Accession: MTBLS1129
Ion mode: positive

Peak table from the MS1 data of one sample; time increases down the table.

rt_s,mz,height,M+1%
229,204.173,3.8e3,-
229,56.966,3.2e3,-
229,255.010,2.0e3,-
230,282.903,4.2e3,-
230,844.455,3.5e3,-
230,256.951,3.2e3,-
230,844.249,4.3e3,-
230,177.954,3.1e3,-
230,781.559,2.5e3,-
230,754.539,2.0e3,-
230,315.176,4.1e3,-
230,787.601,3.3e3,-
230,844.047,3.1e3,-
230,844.652,2.4e3,-
230,271.920,2.5e3,-
231,478.327,3.0e3,-
231,806.562,2.6e3,-
231,399.262,2.5e3,-
231,115.960,2.2e3,-
231,389.252,2.6e3,-
231,785.385,2.3e3,-
231,733.556,2.1e3,-
232,166.075,1.1e4,-
232,256.168,7.6e3,-
232,163.052,3.6e3,-
232,754.525,2.7e3,-
232,808.575,2.5e3,-
232,249.915,2.5e3,-
232,734.570,2.2e3,-
232,762.603,2.1e3,-
232,353.231,4.1e3,-
232,317.210,1.9e3,-
232,393.223,3.4e3,-
232,218.974,2.5e3,-
233,806.574,3.4e3,-
233,177.951,2.7e3,-
233,104.008,1.9e3,-
233,282.907,4.0e3,-
233,271.913,2.1e3,-
234,229.139,1.9e3,-
234,411.769,2.4e3,-
234,400.271,2.2e3,-
234,724.532,1.9e3,-
234,240.965,1.9e3,-
235,732.553,4.0e3,-
235,399.769,5.5e3,-
236,813.689,2.6e3,-
236,806.559,4.3e3,-
236,780.551,8.0e3,-
237,782.565,1.1e4,-
237,784.582,8.0e3,74
237,813.676,2.7e3,-
237,724.527,3.1e3,-
237,774.770,2.9e3,-
237,808.581,6.7e3,55
237,834.296,4.5e3,-
237,943.578,2.5e3,-
238,781.555,4.7e3,-
238,288.214,3.8e3,-
238,783.571,4.6e3,-
238,834.446,3.1e3,-
238,412.780,3.0e3,51
238,259.110,2.7e3,-
238,834.598,2.2e3,-
239,255.010,2.0e3,-
239,883.475,3.5e3,-
239,811.609,2.7e3,-
239,241.995,2.0e3,-
240,774.914,3.0e3,-
240,218.974,1.9e3,-
240,885.644,2.3e3,-
240,761.588,8.1e3,-
240,412.776,2.9e3,-
241,810.597,4.3e3,-
241,280.098,6.2e3,-
241,232.135,4.9e3,-
241,282.907,3.4e3,-
241,137.986,2.6e3,-
241,658.247,2.3e3,-
241,657.228,2.3e3,-
242,786.599,1.1e4,51
243,806.569,3.9e3,-
243,788.619,3.4e3,-
243,831.443,2.7e3,-
243,147.035,1.9e3,-
243,513.202,3.3e3,-
243,723.256,2.2e3,-
243,907.311,2.1e3,-
243,249.915,2.2e3,-
243,762.588,2.2e3,-
243,813.683,3.9e3,-
244,785.580,3.0e3,-
244,658.253,2.6e3,-
245,621.213,3.9e3,-
245,762.600,1.9e3,-
245,846.953,3.4e3,-
245,657.234,2.8e3,-
246,783.264,2.5e3,-
246,428.267,3.3e3,-
246,703.569,2.4e3,-
246,949.272,2.0e3,-
246,834.615,2.0e3,-
246,814.683,2.8e3,-
247,169.048,3.2e3,-
247,832.582,2.0e3,-
247,788.619,3.6e3,-
247,257.979,4.8e3,-
247,400.124,2.2e3,-
248,296.117,3.6e3,-
248,299.111,6.8e3,-
248,988.884,2.8e3,-
248,783.578,2.4e3,-
249,988.649,3.7e3,-
249,806.572,2.8e3,-
249,242.002,1.9e3,-
249,289.926,1.8e3,-
250,282.903,3.6e3,-
250,375.234,2.9e3,-
251,788.614,2.8e3,-
251,425.249,5.1e3,-
251,282.907,3.8e3,-
252,255.010,2.0e3,-
252,213.146,3.1e3,-
252,274.965,2.5e3,-
253,487.155,2.7e3,-
253,147.033,2.0e3,-
253,493.164,1.9e3,-
253,811.598,1.9e3,-
253,266.174,5.7e3,-
254,226.178,4.4e3,-
254,357.136,3.8e3,-
254,177.952,3.1e3,-
254,885.771,2.0e3,-
254,249.918,2.8e3,-
254,274.968,2.4e3,-
255,307.180,6.0e3,23
255,784.574,3.0e3,-
255,759.570,2.8e3,-
256,314.134,5.3e3,-
256,356.076,2.3e3,-
256,906.922,1.9e3,-
256,147.040,2.8e3,-
256,236.161,2.5e3,-
256,274.965,2.4e3,-
256,810.604,3.0e3,-
257,481.141,1.1e4,20
257,479.142,1.0e4,19
257,290.072,6.3e3,-
257,292.073,2.9e3,-
257,240.965,2.1e3,-
257,147.037,2.7e3,-
257,813.689,2.1e3,-
258,202.216,5.4e3,-
259,353.228,3.9e3,-
259,780.557,1.9e3,-
259,262.113,5.8e3,-
259,369.194,2.0e3,-
259,272.933,8.4e3,-
259,627.534,2.6e3,-
260,255.010,2.0e3,-
260,786.610,3.8e3,-
261,262.236,6.5e3,-
261,218.974,2.3e3,-
261,780.547,2.6e3,-
261,247.891,2.2e3,-
261,229.142,2.1e3,-
262,782.563,3.1e3,-
262,219.896,4.3e3,-
262,813.680,2.6e3,-
263,257.975,5.2e3,-
263,171.992,4.2e3,-
263,249.918,2.7e3,-
263,328.898,1.8e3,-
264,226.215,2.7e3,-
264,163.074,3.9e3,-
264,323.083,2.8e3,-
264,603.535,2.1e3,-
264,278.027,2.0e3,-
264,246.151,8.2e3,-
264,229.139,2.4e3,-
265,118.064,9.0e3,-
265,703.576,2.4e3,-
265,216.101,3.1e3,-
265,282.907,4.2e3,-
265,245.917,2.3e3,-
265,210.185,3.2e3,-
265,245.914,2.4e3,-
265,204.889,2.3e3,-
266,136.061,1.9e3,-
266,239.966,1.1e4,-
267,257.975,5.8e3,-
267,274.965,2.8e3,-
267,241.995,2.2e3,-
267,249.918,2.7e3,-
267,185.115,3.6e3,-
267,187.055,3.0e3,-
267,330.198,2.4e3,-
267,257.131,2.2e3,-
268,282.903,4.2e3,-
268,299.892,2.0e3,-
268,247.891,2.0e3,-
268,89.506,2.0e3,-
269,257.979,5.4e3,-
270,657.236,3.3e3,-
270,192.137,2.9e3,-
271,318.878,1.2e4,-
271,231.907,7.6e3,-
271,759.571,2.6e3,-
272,236.073,2.0e3,-
272,218.977,2.3e3,-
272,266.094,2.0e3,-
272,181.122,3.5e3,-
272,353.148,2.5e3,-
272,247.891,2.4e3,-
273,115.963,2.8e3,-
273,249.918,2.9e3,-
273,552.263,1.9e3,-
274,557.221,5.3e3,29
274,115.961,2.7e3,-
274,298.039,2.2e3,-
274,297.875,2.0e3,-
274,761.586,2.9e3,-
276,265.190,3.8e3,-
276,259.097,2.0e3,-
276,232.203,1.9e3,-
276,287.173,1.1e4,15
276,240.965,2.1e3,-
276,259.094,2.0e3,-
276,266.935,1.9e3,-
277,367.136,8.4e3,20
277,316.248,6.1e3,22
278,282.903,4.4e3,-
278,185.115,4.2e3,-
278,249.922,2.6e3,-
279,257.979,5.2e3,-
279,398.763,2.0e3,-
279,223.990,1.9e3,-
279,301.075,3.6e3,-
280,282.907,4.3e3,-
280,229.139,2.5e3,-
280,247.894,2.4e3,-
280,289.926,2.3e3,-
280,362.191,4.7e3,-
280,298.044,2.5e3,-
281,362.196,5.0e3,-
281,299.892,2.3e3,-
281,245.917,2.3e3,-
281,289.188,2.0e3,-
282,271.188,9.4e3,-
282,141.982,5.2e3,-
282,249.918,2.9e3,-
283,219.896,4.3e3,-
283,240.972,2.2e3,-
283,247.176,1.9e3,-
283,344.213,4.7e3,27
283,257.979,4.9e3,-
283,216.086,1.9e3,-
284,229.139,2.4e3,-
284,308.125,5.7e3,-
284,270.168,2.6e3,-
284,167.549,3.2e3,-
284,297.875,2.3e3,-
285,229.942,2.0e3,-
285,165.045,4.8e3,-
285,407.242,2.8e3,-
285,147.034,2.8e3,-
285,790.554,2.6e3,-
285,229.142,2.5e3,-
285,247.891,2.3e3,-
285,761.589,3.8e3,-
285,298.039,2.2e3,-
286,231.907,6.6e3,-
286,411.273,2.5e3,-
286,156.040,5.6e3,-
286,236.999,3.6e3,-
286,225.911,2.7e3,-
286,362.883,1.9e3,-
286,255.010,2.2e3,-
287,359.289,7.0e3,19
287,257.979,5.2e3,-
287,185.116,4.0e3,-
287,96.960,2.3e3,-
287,219.896,4.0e3,-
287,206.190,1.9e3,-
287,256.954,3.9e3,-
287,790.564,2.6e3,-
288,239.966,1.2e4,-
288,185.023,4.4e3,-
288,229.945,2.2e3,-
289,298.044,2.2e3,-
289,278.027,2.0e3,-
289,249.918,2.9e3,-
289,247.891,2.3e3,-
290,257.975,5.3e3,-
290,218.974,2.2e3,-
290,111.009,2.1e3,-
290,266.935,1.9e3,-
290,185.115,4.4e3,-
290,165.044,4.1e3,-
290,411.273,3.8e3,-
290,353.156,2.9e3,-
290,761.591,2.9e3,-
290,229.139,2.4e3,-
290,299.897,2.1e3,-
290,247.894,2.4e3,-
290,299.891,2.1e3,-
291,282.903,4.6e3,-
291,56.966,2.5e3,-
291,603.535,2.3e3,50
291,257.979,5.1e3,-
291,240.968,2.2e3,-
291,272.936,1.0e4,-
291,309.132,6.0e3,-
291,365.273,2.9e3,-
291,126.102,2.5e3,-
291,606.552,1.9e3,-
292,167.549,3.1e3,-
292,236.999,3.0e3,-
292,147.037,2.7e3,-
292,240.229,2.1e3,-
292,231.910,7.0e3,-
292,219.896,4.2e3,-
292,255.157,4.0e3,-
292,365.279,3.1e3,-
292,274.965,2.7e3,-
292,217.104,2.3e3,-
292,233.077,2.3e3,-
292,229.942,2.0e3,-
292,260.925,3.2e3,-
293,790.563,2.5e3,-
293,298.045,2.3e3,-
293,398.760,2.0e3,-
294,282.903,4.9e3,-
294,219.899,4.3e3,-
294,171.139,3.2e3,-
294,350.142,2.9e3,-
294,257.975,5.0e3,-
294,216.083,1.9e3,-
294,256.263,3.4e3,-
294,204.888,2.3e3,-
294,158.960,9.1e3,-
294,245.914,2.6e3,-
294,703.578,2.4e3,-
294,229.939,2.0e3,-
294,342.264,2.0e3,-
295,158.157,2.1e3,-
295,216.089,2.0e3,-
295,89.507,1.9e3,-
295,266.935,1.9e3,-
295,125.037,2.2e3,-
295,603.531,1.9e3,-
296,223.987,1.9e3,-
296,257.979,5.3e3,-
296,90.526,4.9e3,-
296,236.999,3.2e3,-
296,231.907,6.6e3,-
296,318.297,3.8e3,-
297,282.907,5.0e3,-
297,176.971,3.1e3,-
297,240.965,2.3e3,-
297,149.081,2.1e3,-
297,185.115,4.2e3,-
297,274.968,2.4e3,-
297,344.220,2.2e3,-
297,299.891,2.1e3,-
298,165.046,4.1e3,-
298,239.966,1.1e4,-
298,403.291,1.9e3,-
298,82.014,4.3e3,-
298,614.183,2.8e3,-
298,249.918,2.8e3,-
299,229.139,2.4e3,-
299,229.942,1.9e3,-
299,288.291,5.7e3,18
299,385.306,8.0e3,22
299,245.080,4.8e3,-
299,358.227,3.2e3,-
299,149.023,2.7e3,-
299,331.844,2.0e3,-
300,409.254,1.9e3,-
300,414.303,5.1e3,20
300,216.083,2.0e3,-
301,188.919,1.0e4,-
301,101.951,8.1e3,-
301,280.096,5.1e3,-
301,100.112,3.9e3,-
301,272.933,1.0e4,-
301,414.298,4.0e3,26
301,603.538,2.5e3,42
302,272.257,7.2e3,-
302,245.917,2.3e3,-
302,204.890,2.2e3,-
302,254.246,4.6e3,-
302,260.238,2.7e3,-
303,239.969,1.1e4,-
303,229.942,2.0e3,-
303,249.918,2.5e3,-
303,274.968,2.5e3,-
304,247.894,2.4e3,-
304,219.896,4.2e3,-
